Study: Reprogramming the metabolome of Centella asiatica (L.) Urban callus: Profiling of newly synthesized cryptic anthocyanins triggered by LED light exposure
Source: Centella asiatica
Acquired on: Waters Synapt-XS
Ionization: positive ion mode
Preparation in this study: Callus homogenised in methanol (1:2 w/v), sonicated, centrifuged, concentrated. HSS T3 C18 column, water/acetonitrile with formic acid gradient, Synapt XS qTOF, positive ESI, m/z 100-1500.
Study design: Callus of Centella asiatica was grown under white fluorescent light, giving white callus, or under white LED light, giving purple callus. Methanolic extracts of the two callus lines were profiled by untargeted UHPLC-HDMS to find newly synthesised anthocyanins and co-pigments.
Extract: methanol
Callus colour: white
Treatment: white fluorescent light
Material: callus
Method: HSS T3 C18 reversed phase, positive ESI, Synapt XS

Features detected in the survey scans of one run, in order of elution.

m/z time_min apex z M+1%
516.262 7.29 9.5e2 1 24
243.156 7.30 2.0e3 - -
349.182 7.31 8.5e2 - -
441.276 7.32 9.6e2 - -
433.155 7.35 2.3e3 1 26
502.259 7.35 9.1e2 1 21
507.213 7.35 8.4e2 1 17
229.122 7.38 2.7e3 1 11
277.145 7.41 1.0e3 - -
231.135 7.42 1.0e3 1 15
427.198 7.42 8.5e2 - -
227.161 7.44 6.8e3 1 11
229.119 7.47 1.0e3 - -
535.159 7.47 2.0e4 - -
553.171 7.48 5.9e3 1 23
536.162 7.49 4.6e3 1 21
272.139 7.50 8.9e2 - -
305.178 7.50 8.2e2 1 23
713.223 7.50 1.9e3 1 34
410.146 7.53 1.2e3 - -
463.167 7.57 4.8e3 - -
365.169 7.57 1.4e3 1 19
464.172 7.58 1.1e3 1 25
447.181 7.60 7.0e3 1 22
411.132 7.65 9.7e2 - -
310.121 7.66 5.6e3 1 14
516.262 7.67 2.7e3 1 22
177.072 7.67 1.4e3 1 10
447.183 7.68 4.2e3 1 22
229.123 7.72 2.1e3 1 11
181.114 7.72 8.8e2 - -
287.083 7.76 2.3e3 1 17
245.209 7.76 2.0e3 1 15
535.161 7.77 3.0e5 1 21
535.421 7.77 9.6e2 - -
553.172 7.77 1.8e3 - -
429.145 7.80 1.2e3 1 20
166.102 7.83 1.0e3 - -
163.054 7.85 9.5e2 - -
423.221 7.86 5.9e3 1 18
337.124 7.86 4.7e3 1 15
445.204 7.86 2.3e3 1 16
293.144 7.87 2.4e3 1 14
559.163 7.89 3.1e3 1 31
447.184 7.89 2.8e3 1 21
193.104 7.90 2.7e3 1 13
481.177 7.90 2.6e3 1 20
476.222 7.91 2.1e3 1 24
425.242 7.91 1.1e3 1 23
305.130 7.92 2.4e3 1 19
209.150 7.97 1.3e3 1 17
163.092 7.98 1.7e3 - -
446.209 7.98 2.3e3 - -
451.166 7.98 1.8e3 1 21
411.166 7.99 1.1e3 - -
347.183 7.99 9.0e2 1 23
551.159 8.02 8.3e2 1 24
209.149 8.04 2.4e3 1 12
549.177 8.05 1.5e3 1 28
740.303 8.05 8.8e2 - -
163.055 8.07 1.2e3 - -
384.129 8.07 2.9e3 - -
181.067 8.07 1.8e3 - -
537.175 8.08 1.6e3 1 25
681.270 8.10 1.1e3 1 31
183.111 8.10 1.0e3 1 13
519.163 8.11 1.3e4 1 23
462.205 8.13 1.1e3 - -
340.192 8.18 3.6e3 - -
345.149 8.18 2.7e3 1 16
231.073 8.18 1.4e3 1 15
386.146 8.18 1.4e3 1 16
197.100 8.18 1.4e3 1 14
395.134 8.19 1.7e3 1 20
355.136 8.19 1.4e3 1 17
243.138 8.19 1.1e3 1 17
390.178 8.19 9.8e2 1 23
209.149 8.19 3.9e3 - -
179.087 8.19 1.3e3 1 17
470.205 8.20 1.2e3 - -
480.216 8.21 1.6e3 - -
282.161 8.21 8.5e2 - -
579.191 8.23 2.6e3 - -
636.199 8.24 3.7e3 1 27
391.138 8.24 1.8e3 1 16
186.074 8.25 9.1e2 - -
369.154 8.26 4.5e4 1 13
177.072 8.26 1.1e4 1 9
454.272 8.27 2.0e3 1 27
459.228 8.27 1.8e3 1 25
549.178 8.27 3.1e4 1 24
316.253 8.27 1.1e4 1 14
605.245 8.27 2.0e3 1 36
480.216 8.32 2.8e3 1 28
470.205 8.33 1.2e3 - -
722.208 8.33 1.1e3 1 35
413.178 8.35 2.9e3 1 19
506.235 8.35 1.7e3 1 25
349.161 8.35 8.4e2 - -
511.191 8.35 1.2e3 1 24
347.183 8.37 1.1e3 1 25
595.260 8.37 1.1e3 1 37
636.199 8.37 2.9e3 - -
637.204 8.38 8.8e2 1 47
279.198 8.39 3.1e3 1 15
822.283 8.40 3.5e3 1 37
908.289 8.40 9.4e2 1 49
529.254 8.42 1.9e3 1 25
211.165 8.44 3.4e3 1 14
480.216 8.44 2.4e3 1 24
413.179 8.48 1.6e4 1 19
352.193 8.48 2.0e3 1 21
357.151 8.48 1.7e3 1 15
537.177 8.50 1.8e3 1 26
338.241 8.50 8.5e2 1 34
163.092 8.52 8.6e2 - -
482.231 8.52 1.1e3 - -
443.192 8.55 1.2e3 1 24
211.165 8.59 6.7e3 1 9
455.162 8.59 1.8e3 1 24
437.150 8.59 1.4e3 1 21
722.209 8.62 4.0e3 1 38
163.092 8.62 1.6e3 1 12
451.165 8.62 1.2e3 - -
446.209 8.63 1.6e3 1 23
567.189 8.64 3.1e3 1 26
211.165 8.66 8.6e3 - -
424.165 8.66 2.5e3 - -
446.149 8.66 1.2e3 1 31
252.195 8.66 9.0e2 - -
679.251 8.66 9.5e2 1 35
212.168 8.67 9.2e2 - -
754.319 8.71 8.9e2 1 42
374.180 8.72 1.7e3 1 21
379.138 8.72 1.3e3 1 24
475.227 8.74 1.2e3 - -
908.291 8.74 4.3e3 1 41
409.149 8.74 1.0e3 - -
722.207 8.75 3.7e3 1 29
409.153 8.75 9.5e2 - -
479.127 8.78 8.8e4 1 15
303.079 8.78 1.6e4 1 13
372.228 8.81 1.1e3 1 22
465.148 8.85 7.3e3 1 20
393.118 8.85 1.4e3 1 20
388.162 8.86 1.5e3 1 19
252.195 8.89 9.5e2 - -
211.165 8.89 1.2e4 1 11
249.135 8.93 2.2e3 1 15
245.152 8.96 7.0e3 1 14
650.216 8.97 3.0e3 1 35
243.136 8.99 1.1e4 1 12
261.149 8.99 5.2e3 1 16
215.139 8.99 1.4e3 1 21
465.183 9.00 8.2e2 1 25
836.299 9.01 1.7e3 - -
354.208 9.05 9.6e2 - -
551.157 9.06 7.1e4 1 20
303.080 9.06 6.2e3 1 16
517.184 9.06 5.8e3 - -
499.173 9.07 2.4e3 - -
518.187 9.07 1.6e3 1 24
357.168 9.08 1.2e3 - -
398.147 9.09 6.6e3 1 18
195.084 9.09 9.8e3 1 10
177.072 9.09 4.9e3 1 11
403.102 9.10 2.6e3 1 16
534.344 9.10 8.5e2 - -
603.193 9.16 2.1e3 1 27
249.136 9.17 1.9e3 1 17
499.173 9.21 5.5e4 1 23
163.055 9.21 2.0e3 1 9
517.185 9.21 4.1e4 1 20
551.157 9.24 2.4e3 1 26
691.288 9.24 1.0e3 1 35
686.331 9.24 9.2e2 1 44
303.079 9.24 1.4e3 - -
249.136 9.24 1.7e3 1 18
354.209 9.25 4.3e3 1 15
359.166 9.25 3.1e3 1 15
231.073 9.25 1.3e3 1 13
423.134 9.25 8.7e3 1 18
585.181 9.25 5.4e3 1 29
665.271 9.25 4.3e3 - -
417.194 9.25 1.1e3 - -
441.147 9.25 8.3e2 - -
603.193 9.25 6.9e3 1 26
736.226 9.25 1.2e3 1 36
666.276 9.26 1.4e3 - -
463.132 9.27 3.6e3 1 21
287.083 9.27 1.6e3 1 19
922.326 9.28 1.0e3 - -
386.267 9.28 9.3e2 - -
922.292 9.28 1.1e3 1 42
286.184 9.29 8.2e2 1 29
245.152 9.29 1.0e4 1 14
449.151 9.31 9.7e2 - -
249.136 9.33 2.6e3 1 17
480.292 9.35 1.6e3 1 22
619.262 9.36 2.0e3 1 35
